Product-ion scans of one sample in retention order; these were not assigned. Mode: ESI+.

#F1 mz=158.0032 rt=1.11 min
{72.065, 53} {74.931, 53} {78.010, 51} {78.997, 81} {97.008, 99} {106.992, 227}
{109.907, 45} {125.003, 149} {132.090, 48} {158.003, 999}

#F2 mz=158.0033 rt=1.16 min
{63.041, 44} {73.030, 42} {78.997, 61} {97.008, 104} {100.039, 44} {106.992, 202}
{125.003, 118} {126.862, 43} {146.842, 42} {158.003, 999}

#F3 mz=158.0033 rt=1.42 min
{63.935, 42} {71.076, 55} {78.997, 79} {97.008, 109} {101.114, 43} {106.870, 54}
{106.992, 252} {125.002, 110} {149.027, 48} {158.003, 999}

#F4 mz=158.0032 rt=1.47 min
{97.008, 145} {106.992, 225} {111.866, 51} {125.002, 187} {148.188, 43} {158.003, 999}

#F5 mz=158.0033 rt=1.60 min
{57.088, 49} {65.934, 56} {76.923, 52} {78.997, 89} {97.008, 105} {106.992, 245}
{125.002, 162} {125.851, 68} {142.906, 52} {158.003, 999}

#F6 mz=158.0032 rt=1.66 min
{66.051, 52} {78.997, 65} {82.097, 47} {97.008, 113} {104.077, 68} {106.992, 298}
{125.003, 186} {133.133, 58} {137.050, 52} {158.003, 999}

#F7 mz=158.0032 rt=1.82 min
{69.884, 55} {84.095, 55} {97.008, 178} {102.975, 50} {106.992, 260} {117.978, 52}
{125.002, 204} {158.003, 999}

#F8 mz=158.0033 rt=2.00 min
{78.997, 79} {96.868, 61} {97.008, 150} {106.992, 222} {125.002, 234} {125.851, 56}
{125.858, 56} {130.009, 76} {130.869, 59} {158.003, 999}

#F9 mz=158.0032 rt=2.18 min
{71.017, 64} {71.023, 47} {72.087, 47} {78.997, 65} {79.081, 57} {97.008, 109}
{106.992, 252} {110.891, 48} {125.002, 178} {158.003, 999}

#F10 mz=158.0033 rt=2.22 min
{73.885, 53} {78.997, 85} {84.963, 55} {87.963, 46} {97.008, 91} {106.992, 280}
{125.003, 193} {158.003, 999}

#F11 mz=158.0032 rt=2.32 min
{53.922, 50} {71.062, 54} {78.997, 68} {84.991, 49} {97.008, 143} {103.001, 49}
{106.992, 294} {112.905, 53} {125.003, 162} {158.003, 999}

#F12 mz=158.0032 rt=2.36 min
{64.005, 64} {67.042, 72} {84.072, 55} {86.006, 55} {97.008, 115} {106.992, 195}
{107.975, 57} {125.002, 165} {143.822, 77} {158.003, 999}

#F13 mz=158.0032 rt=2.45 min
{71.017, 63} {74.092, 51} {91.940, 57} {97.008, 131} {106.992, 297} {111.064, 67}
{116.871, 60} {125.003, 161} {125.858, 90} {158.003, 999}

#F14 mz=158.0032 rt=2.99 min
{52.978, 52} {78.997, 75} {85.892, 53} {86.017, 51} {94.041, 51} {94.130, 57}
{97.008, 136} {106.992, 257} {125.002, 155} {158.003, 999}

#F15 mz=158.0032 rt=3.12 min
{63.003, 51} {78.997, 98} {97.008, 96} {104.985, 59} {106.992, 216} {113.838, 57}
{125.003, 178} {138.902, 58} {152.029, 55} {158.003, 999}

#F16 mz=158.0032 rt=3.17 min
{50.947, 50} {65.099, 53} {89.032, 54} {92.958, 57} {97.008, 123} {106.992, 273}
{125.003, 180} {133.127, 72} {158.003, 999}

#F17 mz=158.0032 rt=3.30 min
{78.997, 73} {97.008, 134} {97.069, 70} {106.992, 241} {125.003, 243} {125.856, 75}
{133.123, 77} {143.815, 74} {148.019, 83} {158.003, 999}

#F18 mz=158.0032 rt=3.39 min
{73.957, 50} {77.882, 51} {89.911, 51} {97.008, 106} {106.992, 179} {110.020, 47}
{125.003, 156} {125.855, 62} {148.019, 53} {158.003, 999}

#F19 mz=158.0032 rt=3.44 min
{54.955, 62} {64.906, 73} {71.017, 87} {71.062, 62} {97.008, 180} {106.992, 285}
{125.003, 186} {133.126, 72} {149.116, 70} {158.003, 999}

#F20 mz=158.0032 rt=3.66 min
{78.997, 66} {81.921, 58} {83.105, 64} {97.008, 138} {106.992, 256} {125.002, 178}
{125.857, 72} {133.115, 81} {143.816, 77} {158.003, 999}

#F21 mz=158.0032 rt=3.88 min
{65.907, 61} {81.114, 51} {82.071, 55} {97.008, 108} {106.992, 221} {125.003, 169}
{125.857, 80} {158.003, 999}

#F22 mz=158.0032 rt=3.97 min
{51.925, 65} {71.017, 59} {72.051, 69} {74.064, 51} {78.967, 56} {97.008, 118}
{106.992, 211} {112.981, 56} {125.003, 108} {158.003, 999}

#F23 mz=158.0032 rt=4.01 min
{65.916, 58} {72.989, 65} {91.063, 59} {97.008, 186} {106.992, 224} {107.121, 70}
{112.064, 58} {118.120, 66} {125.002, 143} {158.003, 999}

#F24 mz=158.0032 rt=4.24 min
{57.921, 59} {71.898, 61} {77.018, 56} {91.965, 57} {97.007, 78} {106.992, 216}
{110.988, 71} {125.003, 128} {140.017, 64} {158.003, 999}

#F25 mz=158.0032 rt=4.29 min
{60.916, 61} {75.987, 70} {78.997, 78} {97.008, 147} {106.992, 270} {109.011, 59}
{117.955, 59} {125.003, 178} {136.896, 62} {158.003, 999}

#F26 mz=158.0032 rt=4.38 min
{70.104, 55} {74.071, 66} {97.008, 106} {106.992, 178} {107.853, 71} {125.003, 209}
{125.860, 60} {139.071, 74} {158.003, 999}

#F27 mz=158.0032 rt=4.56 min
{63.092, 60} {79.007, 70} {97.008, 97} {106.992, 254} {111.052, 65} {116.944, 60}
{122.834, 68} {125.003, 221} {154.962, 67} {158.003, 999}

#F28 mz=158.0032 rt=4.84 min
{56.939, 62} {63.085, 68} {72.885, 71} {78.997, 82} {97.008, 150} {106.992, 248}
{111.891, 65} {125.002, 133} {155.096, 68} {158.003, 999}

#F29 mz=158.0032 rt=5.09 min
{78.997, 106} {87.074, 66} {97.008, 112} {106.992, 284} {125.002, 104} {158.003, 999}

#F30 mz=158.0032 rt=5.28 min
{57.033, 58} {59.990, 69} {97.008, 120} {106.992, 245} {124.879, 77} {125.002, 142}
{128.067, 58} {133.098, 66} {147.809, 66} {158.003, 999}

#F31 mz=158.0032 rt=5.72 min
{69.997, 72} {78.997, 88} {88.875, 62} {97.008, 99} {98.989, 73} {106.992, 224}
{110.893, 59} {125.003, 130} {136.033, 73} {158.003, 999}

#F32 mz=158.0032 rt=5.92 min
{65.911, 68} {71.017, 87} {78.935, 67} {97.008, 129} {106.992, 243} {125.002, 185}
{136.857, 70} {143.016, 77} {144.004, 71} {158.003, 999}

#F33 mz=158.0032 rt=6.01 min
{78.997, 72} {89.071, 66} {97.008, 111} {106.992, 227} {111.884, 64} {125.002, 186}
{126.952, 63} {132.136, 66} {149.887, 67} {158.003, 999}

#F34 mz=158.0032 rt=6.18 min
{71.016, 78} {82.035, 68} {83.061, 71} {88.110, 69} {91.078, 69} {97.008, 118}
{106.992, 239} {125.003, 195} {149.831, 68} {158.003, 999}

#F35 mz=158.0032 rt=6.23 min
{54.998, 62} {76.042, 66} {83.082, 61} {97.008, 124} {97.994, 70} {106.992, 215}
{125.003, 121} {126.870, 60} {135.905, 65} {158.003, 999}

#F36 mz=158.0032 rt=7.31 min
{97.008, 132} {102.101, 73} {106.992, 199} {110.899, 69} {119.108, 72} {125.003, 152}
{125.853, 79} {132.054, 71} {136.930, 95} {158.003, 999}

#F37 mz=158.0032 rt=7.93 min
{55.065, 57} {90.110, 69} {94.056, 66} {97.007, 95} {105.875, 62} {106.992, 151}
{125.003, 180} {133.123, 64} {158.003, 999}

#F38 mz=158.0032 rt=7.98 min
{54.035, 74} {66.941, 75} {97.008, 130} {106.992, 183} {118.022, 71} {125.002, 109}
{126.014, 65} {133.130, 81} {147.813, 69} {158.003, 999}

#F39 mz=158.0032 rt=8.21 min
{85.889, 78} {86.923, 78} {97.008, 93} {106.992, 160} {111.090, 75} {118.122, 80}
{125.002, 197} {126.931, 94} {130.018, 74} {158.003, 999}

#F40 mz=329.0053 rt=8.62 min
{98.984, 242} {174.992, 386} {176.989, 200} {204.848, 358} {204.933, 64} {251.000, 492}
{252.997, 999} {258.291, 62} {274.274, 72} {284.067, 208}

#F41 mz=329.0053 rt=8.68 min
{98.984, 280} {174.992, 321} {176.989, 185} {204.848, 161} {204.857, 401} {251.000, 399}
{252.997, 999} {258.194, 90} {258.275, 87} {284.067, 249}

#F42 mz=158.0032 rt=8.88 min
{88.903, 62} {95.005, 74} {96.907, 63} {97.008, 78} {102.904, 64} {106.992, 293}
{113.895, 76} {125.003, 75} {125.856, 60} {158.003, 999}

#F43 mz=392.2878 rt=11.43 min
{149.023, 135} {150.027, 73} {176.010, 56} {195.138, 999} {204.851, 308} {249.880, 62}
{258.257, 75} {284.067, 172} {328.761, 59} {335.019, 67}

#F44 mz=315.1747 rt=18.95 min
{109.054, 47} {117.070, 999} {161.128, 41} {189.906, 39} {193.101, 204} {204.827, 312}
{258.296, 73} {274.232, 57} {279.015, 47} {284.067, 149}

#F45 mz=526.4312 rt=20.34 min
{204.832, 391} {258.129, 85} {258.253, 102} {284.066, 177} {327.201, 999} {328.834, 66}
{373.283, 71} {391.284, 234} {418.491, 107} {472.436, 82}

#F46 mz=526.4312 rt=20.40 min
{204.826, 118} {204.835, 310} {204.921, 74} {258.233, 90} {284.067, 186} {327.201, 999}
{373.281, 64} {414.299, 68} {418.486, 64} {472.432, 92}

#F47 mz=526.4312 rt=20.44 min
{198.925, 66} {204.826, 91} {204.835, 306} {204.921, 65} {251.764, 79} {284.066, 162}
{327.201, 999} {328.836, 67} {373.270, 91} {391.285, 260}

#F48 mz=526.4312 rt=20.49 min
{144.139, 67} {204.834, 377} {251.763, 98} {258.185, 78} {258.310, 74} {284.067, 200}
{302.344, 81} {327.201, 999} {328.833, 90} {391.283, 283}

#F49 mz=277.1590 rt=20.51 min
{85.958, 74} {133.065, 999} {161.122, 77} {166.032, 69} {204.831, 501} {258.191, 73}
{258.237, 70} {258.305, 70} {258.784, 73} {277.158, 154}

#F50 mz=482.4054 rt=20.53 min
{204.826, 188} {204.835, 324} {204.849, 92} {249.870, 68} {258.230, 57} {283.174, 999}
{284.067, 204} {335.008, 75} {391.283, 236} {418.471, 58}

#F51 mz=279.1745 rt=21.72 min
{133.065, 999} {133.132, 62} {133.153, 63} {149.023, 89} {202.108, 51} {204.829, 317}
{204.914, 50} {258.151, 50} {275.790, 51} {279.174, 103}

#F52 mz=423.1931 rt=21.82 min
{133.065, 322} {204.834, 452} {204.921, 77} {258.256, 84} {279.174, 999} {284.066, 204}
{301.156, 182} {373.284, 80} {391.283, 275} {418.497, 91}

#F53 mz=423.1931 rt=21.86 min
{133.065, 427} {204.834, 384} {204.919, 78} {279.174, 999} {284.067, 203} {301.156, 243}
{328.783, 77} {373.256, 115} {418.463, 118} {423.191, 89}

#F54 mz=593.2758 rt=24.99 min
{204.840, 128} {204.848, 330} {204.933, 74} {258.321, 73} {284.067, 163} {302.374, 75}
{391.282, 179} {533.253, 999} {537.543, 77} {593.274, 832}

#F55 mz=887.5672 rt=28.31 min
{251.735, 63} {284.067, 191} {302.368, 55} {391.283, 83} {418.510, 79} {472.457, 78}
{644.447, 112} {763.981, 55} {840.784, 78} {887.566, 999}

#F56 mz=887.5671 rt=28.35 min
{258.259, 90} {274.264, 66} {284.066, 216} {391.283, 168} {418.509, 76} {472.462, 75}
{525.250, 74} {644.442, 98} {805.959, 99} {887.566, 999}

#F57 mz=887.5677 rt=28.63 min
{251.739, 57} {258.292, 71} {284.066, 155} {391.284, 107} {539.008, 55} {644.454, 101}
{839.941, 73} {858.547, 56} {875.430, 55} {887.564, 999}

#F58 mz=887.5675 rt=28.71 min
{258.253, 76} {258.291, 75} {273.995, 69} {284.067, 179} {391.283, 97} {472.484, 86}
{644.397, 93} {778.033, 71} {805.974, 89} {887.565, 999}

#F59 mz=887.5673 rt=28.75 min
{284.066, 230} {291.876, 65} {364.129, 61} {472.478, 85} {644.399, 108} {746.029, 62}
{788.908, 62} {791.218, 63} {839.955, 82} {887.565, 999}

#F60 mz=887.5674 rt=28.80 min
{251.715, 67} {258.323, 67} {284.067, 204} {472.486, 83} {609.266, 75} {629.642, 61}
{644.389, 119} {819.468, 66} {840.823, 82} {887.565, 999}

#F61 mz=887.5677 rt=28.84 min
{258.284, 93} {284.067, 164} {328.771, 66} {418.514, 67} {461.712, 66} {472.462, 73}
{644.390, 117} {715.688, 98} {805.984, 92} {887.565, 999}

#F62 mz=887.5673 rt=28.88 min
{258.269, 88} {274.262, 85} {284.068, 161} {328.765, 74} {391.284, 82} {418.509, 78}
{609.269, 70} {644.379, 88} {805.983, 112} {887.565, 999}

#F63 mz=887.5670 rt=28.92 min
{258.180, 65} {258.240, 60} {284.067, 179} {391.849, 57} {472.445, 82} {537.541, 71}
{609.266, 80} {644.405, 121} {779.461, 58} {887.565, 999}

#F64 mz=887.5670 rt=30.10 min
{258.285, 73} {274.278, 105} {284.066, 198} {335.077, 77} {373.320, 82} {391.280, 99}
{644.432, 104} {806.021, 75} {840.776, 110} {887.565, 999}

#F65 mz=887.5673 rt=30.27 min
{258.280, 89} {284.067, 221} {373.294, 88} {472.455, 88} {644.459, 82} {676.203, 79}
{806.025, 90} {839.903, 82} {874.208, 79} {887.564, 999}

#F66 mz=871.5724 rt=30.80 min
{258.273, 415} {258.290, 543} {274.249, 451} {284.067, 999} {373.275, 430} {418.482, 376}
{472.430, 336} {644.458, 638} {806.040, 419} {850.915, 327}

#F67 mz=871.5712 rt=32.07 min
{258.236, 388} {258.282, 384} {284.067, 999} {418.486, 351} {472.433, 393} {537.521, 430}
{594.277, 885} {644.436, 585} {806.049, 494} {840.834, 612}

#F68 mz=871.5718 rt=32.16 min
{258.249, 313} {258.293, 456} {284.067, 754} {328.788, 321} {447.518, 276} {472.455, 483}
{593.275, 584} {594.277, 999} {644.422, 542} {676.925, 282}

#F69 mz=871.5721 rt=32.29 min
{258.277, 375} {258.310, 398} {284.067, 999} {328.761, 365} {472.421, 557} {593.275, 472}
{594.280, 775} {620.650, 341} {644.375, 402} {839.866, 401}

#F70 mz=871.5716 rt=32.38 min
{258.299, 450} {284.066, 899} {335.030, 421} {373.287, 357} {418.494, 322} {594.280, 999}
{644.380, 523} {806.064, 428} {819.472, 322} {821.139, 295}

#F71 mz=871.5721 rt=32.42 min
{284.066, 999} {328.761, 288} {373.252, 409} {472.399, 369} {593.277, 419} {594.277, 978}
{639.253, 277} {644.369, 469} {646.640, 349} {698.721, 286}

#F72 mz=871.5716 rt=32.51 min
{258.194, 399} {284.067, 958} {335.037, 464} {418.505, 497} {593.274, 435} {594.279, 999}
{617.079, 408} {644.355, 603} {758.491, 376} {840.807, 400}

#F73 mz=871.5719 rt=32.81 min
{284.066, 999} {335.029, 395} {373.288, 411} {472.440, 387} {507.442, 371} {593.276, 615}
{594.276, 982} {617.066, 384} {644.363, 566} {840.802, 433}

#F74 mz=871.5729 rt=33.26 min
{251.722, 356} {274.241, 328} {284.067, 999} {328.781, 382} {472.430, 333} {594.279, 309}
{644.407, 624} {715.625, 313} {806.062, 452} {840.834, 404}

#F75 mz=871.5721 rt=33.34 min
{251.740, 321} {258.277, 342} {258.326, 328} {284.067, 999} {301.213, 291} {302.370, 433}
{472.449, 410} {644.451, 608} {756.160, 293} {840.818, 331}

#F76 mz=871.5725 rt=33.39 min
{258.240, 310} {274.260, 361} {284.067, 999} {328.794, 365} {472.452, 457} {494.156, 295}
{537.554, 328} {617.087, 456} {644.431, 537} {806.067, 395}

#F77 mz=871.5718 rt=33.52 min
{249.900, 567} {258.254, 420} {258.310, 403} {284.067, 999} {335.045, 610} {343.920, 348}
{472.470, 525} {640.633, 329} {644.451, 664} {799.646, 345}

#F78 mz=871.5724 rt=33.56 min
{249.864, 448} {251.739, 371} {284.067, 999} {300.948, 378} {302.337, 398} {418.460, 365}
{537.486, 430} {644.450, 547} {860.175, 359} {866.313, 336}

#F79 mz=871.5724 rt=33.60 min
{249.903, 462} {258.243, 539} {284.067, 999} {373.313, 455} {472.475, 423} {562.264, 400}
{594.283, 413} {644.456, 627} {806.068, 644} {840.822, 552}

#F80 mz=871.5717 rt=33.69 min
{284.066, 999} {373.289, 320} {472.451, 315} {537.541, 338} {572.251, 310} {584.406, 340}
{595.103, 271} {595.272, 382} {617.074, 393} {644.439, 571}

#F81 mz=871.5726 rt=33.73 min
{258.238, 393} {284.067, 999} {302.372, 424} {340.728, 351} {472.459, 494} {521.338, 367}
{537.551, 481} {644.452, 779} {723.235, 352} {806.062, 502}

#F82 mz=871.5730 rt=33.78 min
{249.887, 337} {274.252, 379} {284.066, 999} {418.495, 420} {472.443, 360} {528.642, 317}
{595.279, 472} {644.479, 485} {711.622, 345} {806.062, 433}

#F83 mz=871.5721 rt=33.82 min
{258.232, 463} {258.256, 379} {284.066, 999} {373.284, 370} {418.488, 400} {472.435, 498}
{644.488, 577} {806.058, 417} {839.882, 429} {840.832, 378}

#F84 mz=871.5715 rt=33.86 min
{258.282, 430} {284.067, 999} {402.815, 260} {418.482, 399} {472.423, 345} {483.655, 263}
{537.530, 265} {644.532, 410} {806.066, 525} {840.781, 330}

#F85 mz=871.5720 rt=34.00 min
{282.229, 327} {284.067, 999} {302.367, 306} {472.453, 522} {501.147, 361} {595.277, 450}
{644.538, 602} {707.812, 318} {762.719, 353} {840.771, 501}

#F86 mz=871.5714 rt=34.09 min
{284.066, 999} {366.941, 326} {373.303, 456} {418.511, 422} {432.749, 359} {472.460, 401}
{595.275, 398} {644.542, 454} {691.649, 356} {715.672, 341}

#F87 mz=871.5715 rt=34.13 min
{258.298, 453} {274.264, 355} {284.066, 999} {319.157, 395} {373.302, 534} {418.515, 546}
{472.464, 648} {595.281, 442} {644.483, 579} {839.940, 376}

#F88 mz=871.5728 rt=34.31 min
{274.274, 370} {284.067, 999} {472.481, 567} {525.464, 393} {537.579, 452} {570.959, 435}
{644.482, 740} {653.952, 353} {806.076, 415} {823.806, 404}

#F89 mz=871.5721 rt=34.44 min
{274.265, 443} {284.067, 999} {328.794, 365} {423.995, 279} {472.462, 416} {519.886, 276}
{644.436, 534} {806.076, 400} {839.942, 287} {850.616, 289}

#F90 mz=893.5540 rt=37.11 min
{274.197, 61} {284.066, 148} {302.304, 58} {328.805, 59} {418.411, 90} {472.344, 78}
{537.424, 63} {644.456, 99} {806.117, 77} {893.551, 999}

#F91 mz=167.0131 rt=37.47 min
{61.002, 32} {80.006, 32} {84.960, 999} {101.073, 33} {125.848, 34} {125.986, 952}
{133.138, 32} {143.997, 399} {161.122, 35} {167.013, 45}

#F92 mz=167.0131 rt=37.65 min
{60.058, 70} {70.008, 90} {84.960, 887} {115.043, 78} {116.912, 63} {125.859, 69}
{125.986, 999} {134.908, 64} {143.997, 426} {157.106, 72}

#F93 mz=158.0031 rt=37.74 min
{78.997, 74} {97.008, 127} {106.992, 266} {125.003, 177} {125.890, 23} {130.008, 59}
{133.991, 23} {134.033, 22} {135.075, 21} {158.003, 999}

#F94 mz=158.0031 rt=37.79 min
{65.890, 22} {78.997, 69} {97.008, 130} {99.970, 21} {106.992, 313} {120.023, 27}
{125.003, 171} {130.008, 68} {148.018, 30} {158.003, 999}

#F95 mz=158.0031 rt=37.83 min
{78.997, 69} {97.008, 138} {106.992, 268} {110.962, 22} {113.100, 24} {125.003, 178}
{129.846, 21} {130.008, 70} {143.812, 28} {158.003, 999}

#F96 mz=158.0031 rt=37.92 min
{78.997, 91} {91.056, 20} {97.008, 140} {106.992, 286} {120.024, 26} {125.003, 197}
{130.008, 60} {133.126, 23} {148.018, 36} {158.003, 999}

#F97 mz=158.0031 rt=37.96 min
{65.893, 17} {78.997, 86} {97.008, 149} {106.992, 303} {120.024, 21} {125.002, 168}
{125.844, 26} {130.008, 52} {148.018, 43} {158.003, 999}

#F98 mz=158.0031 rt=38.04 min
{54.895, 17} {70.010, 18} {78.997, 95} {94.067, 17} {97.008, 141} {106.992, 249}
{125.003, 152} {130.008, 57} {148.019, 35} {158.003, 999}

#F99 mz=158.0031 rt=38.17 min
{78.997, 75} {80.029, 18} {97.008, 142} {106.992, 235} {125.003, 191} {130.008, 64}
{133.143, 19} {133.149, 18} {148.019, 40} {158.003, 999}

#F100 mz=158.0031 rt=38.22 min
{50.070, 24} {78.997, 79} {97.008, 153} {100.957, 25} {106.992, 304} {120.024, 27}
{125.003, 205} {130.008, 34} {148.019, 30} {158.003, 999}

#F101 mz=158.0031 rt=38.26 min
{78.997, 90} {97.008, 138} {106.992, 301} {120.023, 53} {121.122, 23} {125.003, 192}
{125.972, 25} {130.008, 44} {143.812, 28} {158.003, 999}

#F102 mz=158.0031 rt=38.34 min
{78.997, 83} {92.921, 22} {97.008, 144} {106.992, 240} {123.860, 21} {125.003, 187}
{127.171, 22} {130.008, 54} {134.987, 23} {158.003, 999}

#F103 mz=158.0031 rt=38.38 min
{56.030, 21} {78.997, 83} {97.008, 158} {106.992, 240} {125.002, 174} {130.008, 62}
{152.845, 24} {154.888, 21} {158.003, 999}

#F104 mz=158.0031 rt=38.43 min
{78.997, 82} {80.893, 21} {90.939, 21} {97.008, 124} {106.992, 266} {109.987, 24}
{120.023, 36} {125.003, 195} {130.008, 98} {158.003, 999}

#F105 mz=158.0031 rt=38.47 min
{69.090, 30} {73.983, 25} {78.997, 85} {84.868, 25} {96.100, 31} {97.008, 146}
{106.992, 297} {125.003, 215} {130.008, 72} {158.003, 999}

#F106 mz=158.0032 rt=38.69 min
{78.997, 59} {97.008, 180} {97.898, 31} {106.992, 256} {120.024, 33} {125.003, 166}
{125.858, 28} {130.008, 64} {146.821, 29} {158.003, 999}

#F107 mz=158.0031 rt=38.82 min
{78.997, 59} {89.861, 33} {97.008, 114} {106.992, 240} {120.870, 26} {125.003, 170}
{130.008, 55} {140.005, 26} {149.984, 29} {158.003, 999}

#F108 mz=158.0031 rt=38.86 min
{78.997, 86} {81.053, 30} {97.008, 130} {106.992, 201} {111.854, 29} {125.003, 149}
{130.008, 45} {133.114, 29} {140.848, 30} {158.003, 999}

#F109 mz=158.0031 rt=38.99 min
{55.938, 29} {78.997, 78} {80.081, 29} {97.008, 135} {106.992, 262} {114.125, 40}
{118.973, 29} {125.003, 155} {130.008, 52} {158.003, 999}

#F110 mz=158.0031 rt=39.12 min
{78.997, 93} {97.008, 128} {101.896, 37} {106.992, 259} {107.107, 37} {117.157, 37}
{122.141, 32} {125.003, 239} {130.008, 47} {158.003, 999}

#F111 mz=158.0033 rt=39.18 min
{67.053, 33} {97.008, 156} {106.992, 295} {107.009, 39} {125.003, 204} {130.008, 50}
{133.132, 41} {135.824, 35} {137.931, 37} {158.003, 999}

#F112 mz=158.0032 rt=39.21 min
{78.997, 74} {97.008, 141} {106.992, 239} {118.117, 30} {122.145, 38} {125.003, 163}
{130.008, 47} {145.917, 32} {156.201, 34} {158.003, 999}

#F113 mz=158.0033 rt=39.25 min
{54.953, 28} {78.997, 69} {84.988, 28} {97.008, 135} {106.992, 253} {125.003, 174}
{130.008, 46} {130.922, 29} {150.980, 29} {158.003, 999}

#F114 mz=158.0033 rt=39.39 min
{52.073, 32} {63.048, 36} {78.997, 76} {84.896, 34} {97.008, 139} {106.992, 224}
{120.023, 41} {125.003, 162} {146.142, 33} {158.003, 999}

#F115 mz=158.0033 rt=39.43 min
{66.968, 31} {78.997, 75} {97.008, 155} {98.852, 32} {102.032, 34} {106.992, 297}
{113.840, 31} {125.002, 200} {133.131, 35} {158.003, 999}

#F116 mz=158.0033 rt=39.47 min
{78.997, 77} {95.862, 30} {97.008, 160} {106.992, 298} {125.003, 171} {131.089, 30}
{131.921, 34} {158.003, 999}

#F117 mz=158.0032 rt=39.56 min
{78.997, 94} {80.933, 41} {87.990, 37} {97.008, 112} {106.992, 263} {111.059, 36}
{114.114, 38} {125.003, 208} {130.008, 36} {158.003, 999}

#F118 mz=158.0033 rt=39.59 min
{78.997, 48} {79.919, 30} {84.942, 31} {97.008, 118} {106.992, 247} {125.003, 141}
{130.008, 46} {158.003, 999}

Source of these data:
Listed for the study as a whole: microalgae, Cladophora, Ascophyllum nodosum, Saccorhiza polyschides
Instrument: LTQ Orbitrap
Study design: Comparative untargeted metabolomics of ethyl acetate extracts from seven seaweeds and many microalgal strains from a culture collection, to explore chemical diversity across algal groups. A second analysis compares strains within genera, including four Dunaliella tertiolecta strains from different environments.
Sample: material: microalgal culture extract; extract: ethyl acetate; strain: CCAP 11-88
Project: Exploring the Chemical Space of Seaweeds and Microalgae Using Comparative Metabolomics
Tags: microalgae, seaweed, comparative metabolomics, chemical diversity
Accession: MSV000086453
